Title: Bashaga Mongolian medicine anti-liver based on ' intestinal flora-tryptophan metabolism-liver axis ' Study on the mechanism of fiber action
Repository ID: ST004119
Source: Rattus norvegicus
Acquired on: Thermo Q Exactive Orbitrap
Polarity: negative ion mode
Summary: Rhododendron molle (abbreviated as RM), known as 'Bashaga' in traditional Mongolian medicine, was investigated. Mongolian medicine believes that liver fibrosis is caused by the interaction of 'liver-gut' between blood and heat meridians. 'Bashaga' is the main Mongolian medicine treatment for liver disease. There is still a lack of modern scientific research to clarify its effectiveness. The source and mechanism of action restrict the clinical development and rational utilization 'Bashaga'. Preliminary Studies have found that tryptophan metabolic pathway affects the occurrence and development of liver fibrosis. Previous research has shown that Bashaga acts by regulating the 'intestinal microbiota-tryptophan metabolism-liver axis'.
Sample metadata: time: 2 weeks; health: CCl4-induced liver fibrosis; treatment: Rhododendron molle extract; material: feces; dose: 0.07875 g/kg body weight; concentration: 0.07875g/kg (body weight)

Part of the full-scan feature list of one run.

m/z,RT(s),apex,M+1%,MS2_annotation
535.1998,359,1.0e6,25,
236.1050,359,9.6e5,-,
474.2474,359,7.3e5,-,
474.3307,359,6.6e5,-,
449.3271,361,1.8e6,29,
311.2227,361,5.9e5,20,
487.3436,361,5.8e5,33,
379.2159,363,1.1e6,20,
465.3218,363,9.0e5,33,
485.3270,366,7.6e6,34,
313.2384,366,3.5e6,20,
580.3275,366,1.2e6,36,
387.2541,366,6.6e5,30,
315.2540,368,1.5e6,22,
482.2867,368,9.8e5,32,
501.3223,368,9.6e5,26,
415.3175,368,8.7e5,27,
363.2540,368,7.6e5,-,
437.2907,370,7.1e6,28,
459.2728,370,3.7e6,28,C25H40NaO6-
187.8602,370,3.5e6,-,
189.8572,370,2.1e6,-,
160.8409,370,2.0e6,-,
162.8380,370,1.9e6,3,
195.8544,370,9.4e5,-,
122.8929,370,9.2e5,-,
495.2784,372,5.7e5,28,
309.1706,374,4.0e6,20,
170.8322,374,3.0e6,-,
168.8352,374,1.7e6,-,
172.8291,374,1.6e6,10,
505.3537,374,7.8e5,41,
497.3485,374,5.9e5,40,
391.2853,376,9.6e7,26,
473.3270,376,1.9e7,30,
783.5770,376,9.9e6,58,
645.4941,376,2.3e6,39,
805.5590,376,1.9e6,54,
427.2616,376,1.7e6,22,
491.2099,376,1.1e6,27,
